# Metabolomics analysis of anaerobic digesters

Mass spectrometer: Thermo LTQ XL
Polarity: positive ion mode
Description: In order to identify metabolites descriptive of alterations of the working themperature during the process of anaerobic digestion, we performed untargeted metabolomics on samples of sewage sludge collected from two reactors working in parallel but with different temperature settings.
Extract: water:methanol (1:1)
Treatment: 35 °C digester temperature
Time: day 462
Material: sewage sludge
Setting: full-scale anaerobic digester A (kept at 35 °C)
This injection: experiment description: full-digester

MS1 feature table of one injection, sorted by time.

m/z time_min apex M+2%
164.107 15.64 6.4e4 -
200.019 15.64 4.6e4 -
164.103 15.64 2.7e4 -
158.985 15.64 2.2e4 -
200.014 15.64 1.6e4 -
496.955 15.64 8.7e3 -
219.012 15.64 7.2e3 -
82.970 15.64 7.0e3 -
436.944 15.65 1.0e4 -
256.955 15.65 8.7e3 -
256.939 15.66 2.5e4 -
197.955 15.66 1.3e4 -
257.967 15.66 9.9e3 -
200.041 15.68 1.5e4 -
259.060 15.68 1.3e4 -
180.994 15.68 1.0e4 -
114.892 15.68 9.5e3 -
326.067 15.69 1.4e4 -
157.999 15.69 1.3e4 -
139.990 15.69 1.1e4 -
163.132 15.71 1.1e4 -
96.921 15.71 9.3e3 -
458.347 15.72 2.0e4 -
164.079 15.72 1.6e4 -
164.140 15.72 1.4e4 -
164.098 15.72 1.3e4 -
193.143 15.72 1.1e4 -
65.019 15.72 1.1e4 -
301.983 15.72 8.5e3 -
287.116 15.74 6.8e4 -
98.975 15.74 2.8e4 -
118.086 15.74 2.6e4 -
146.094 15.74 1.4e4 -
165.115 15.74 9.7e3 -
158.012 15.75 2.5e5 -
178.125 15.75 2.5e4 -
104.107 15.75 1.7e4 -
296.927 15.75 9.2e3 -
198.950 15.77 2.0e4 -
202.055 15.77 7.6e3 -
98.975 15.78 2.8e4 -
199.001 15.80 1.5e4 -
199.982 15.80 8.0e3 -
256.952 15.81 1.3e4 -
358.367 15.81 1.2e4 -
98.000 15.81 8.9e3 -
228.001 15.81 8.1e3 -
153.090 15.83 1.8e4 -
199.180 15.83 1.0e4 -
222.026 15.83 9.5e3 -
77.071 15.84 2.5e4 -
112.895 15.84 2.1e4 -
326.066 15.84 1.5e4 -
164.106 15.86 5.0e4 -
139.992 15.86 1.1e4 -
139.988 15.86 8.6e3 -
158.996 15.87 3.5e5 -
168.122 15.87 1.0e4 -
365.476 15.87 8.0e3 -
98.975 15.89 2.8e4 -
183.047 15.89 2.2e4 -
105.042 15.89 1.4e4 -
164.140 15.89 1.2e4 -
277.104 15.89 1.2e4 -
109.076 15.89 9.9e3 -
207.158 15.89 9.1e3 -
146.099 15.89 8.0e3 -
320.978 15.90 1.1e4 -
306.263 15.90 1.0e4 -
355.944 15.90 8.1e3 -
572.942 15.92 7.5e3 -
414.320 15.93 1.9e4 -
155.154 15.93 1.2e4 -
193.143 15.93 1.2e4 -
611.354 15.93 1.1e4 -
288.117 15.93 1.0e4 -
411.321 15.93 8.8e3 -
496.955 15.93 8.4e3 -
200.042 15.95 1.4e4 -
164.118 15.95 1.3e4 -
158.986 15.96 1.5e4 -
546.399 15.96 1.1e4 -
274.274 15.96 7.2e3 -
59.053 15.96 7.1e3 -
165.109 15.98 1.6e5 -
200.018 15.98 2.8e4 -
223.010 15.98 7.1e3 -
96.921 15.99 1.2e4 -
98.975 16.01 2.8e4 -
158.012 16.02 2.0e5 -
204.141 16.02 1.5e4 -
104.992 16.02 1.2e4 -
208.990 16.02 1.1e4 -
83.060 16.02 8.8e3 -
239.106 16.02 7.4e3 -
98.000 16.02 7.3e3 -
118.086 16.04 3.0e4 -
146.094 16.04 1.4e4 -
301.984 16.04 1.0e4 -
199.180 16.04 8.1e3 -
165.109 16.05 1.7e5 -
326.068 16.05 1.6e4 -
60.057 16.05 1.4e4 -
81.520 16.05 1.1e4 -
200.105 16.05 8.6e3 -
269.101 16.05 8.1e3 -
458.346 16.07 2.4e4 -
325.072 16.07 1.6e4 -
164.106 16.08 5.1e4 -
114.091 16.08 1.5e4 -
243.287 16.08 1.4e4 -
286.107 16.08 8.6e3 -
200.027 16.10 3.7e4 -
256.951 16.10 1.5e4 -
157.996 16.10 7.0e3 -
118.086 16.11 2.5e4 -
165.965 16.11 2.4e4 -
158.996 16.12 3.2e5 -
81.987 16.12 5.2e4 -
146.093 16.12 2.4e4 -
150.094 16.14 1.0e4 -
114.091 16.15 1.9e4 -
146.099 16.15 1.1e4 -
436.253 16.15 1.0e4 -
195.122 16.15 8.3e3 -
166.113 16.17 1.4e4 -
159.015 16.17 1.2e4 -
177.006 16.17 1.1e4 -
330.336 16.17 9.8e3 -
72.879 16.17 9.0e3 -
117.113 16.18 1.7e4 -
325.072 16.18 1.4e4 -
200.019 16.20 4.1e4 -
140.000 16.20 1.4e4 -
391.283 16.20 1.4e4 -
239.105 16.20 9.6e3 -
164.118 16.23 2.0e4 -
139.990 16.23 7.2e3 -
286.118 16.24 1.5e4 -
207.159 16.24 1.1e4 -
479.276 16.26 3.9e4 -
114.091 16.26 1.2e4 -
172.907 16.26 9.3e3 -
100.112 16.26 9.1e3 -
287.116 16.27 6.7e4 -
204.994 16.27 4.0e4 -
200.027 16.27 3.8e4 -
79.990 16.27 1.8e4 -
286.120 16.27 1.2e4 -
243.287 16.27 1.1e4 -
163.132 16.27 1.0e4 -
302.305 16.27 8.6e3 -
114.892 16.27 8.5e3 -
158.012 16.29 1.6e5 -
150.094 16.29 1.2e4 -
391.224 16.29 9.5e3 -
325.071 16.29 9.2e3 -
567.327 16.30 1.6e4 -
199.180 16.30 1.2e4 -
96.921 16.30 1.1e4 -
286.108 16.30 8.2e3 -
217.104 16.30 7.0e3 -
164.107 16.32 4.6e4 -
98.975 16.32 2.6e4 -
146.094 16.32 1.1e4 -
82.970 16.32 8.4e3 -
165.115 16.32 7.9e3 -
223.010 16.32 7.5e3 -
338.967 16.35 3.6e4 -
201.019 16.35 8.8e3 -
167.110 16.35 8.5e3 -
171.148 16.38 6.2e4 -
287.116 16.38 5.9e4 -
60.063 16.38 2.7e4 -
176.139 16.38 2.7e4 -
183.061 16.38 1.3e4 -
274.274 16.38 8.9e3 -
130.158 16.39 1.3e5 -
213.934 16.39 1.8e4 -
277.477 16.39 1.6e4 -
240.015 16.39 9.8e3 -
420.280 16.39 8.9e3 -
262.981 16.41 9.2e3 -
232.928 16.41 7.9e3 -
256.953 16.42 1.0e4 -
88.075 16.44 1.0e5 -
464.305 16.44 1.1e4 -
59.047 16.44 9.8e3 -
194.580 16.44 9.5e3 -
157.997 16.44 7.1e3 -
183.047 16.45 8.8e3 -
330.336 16.45 7.1e3 -
87.091 16.47 6.6e4 -
118.086 16.47 2.7e4 -
200.030 16.47 8.8e3 -
200.009 16.47 8.5e3 -
301.983 16.48 9.5e3 -
166.114 16.50 1.4e4 -
268.102 16.50 1.1e4 -
143.994 16.50 9.5e3 -
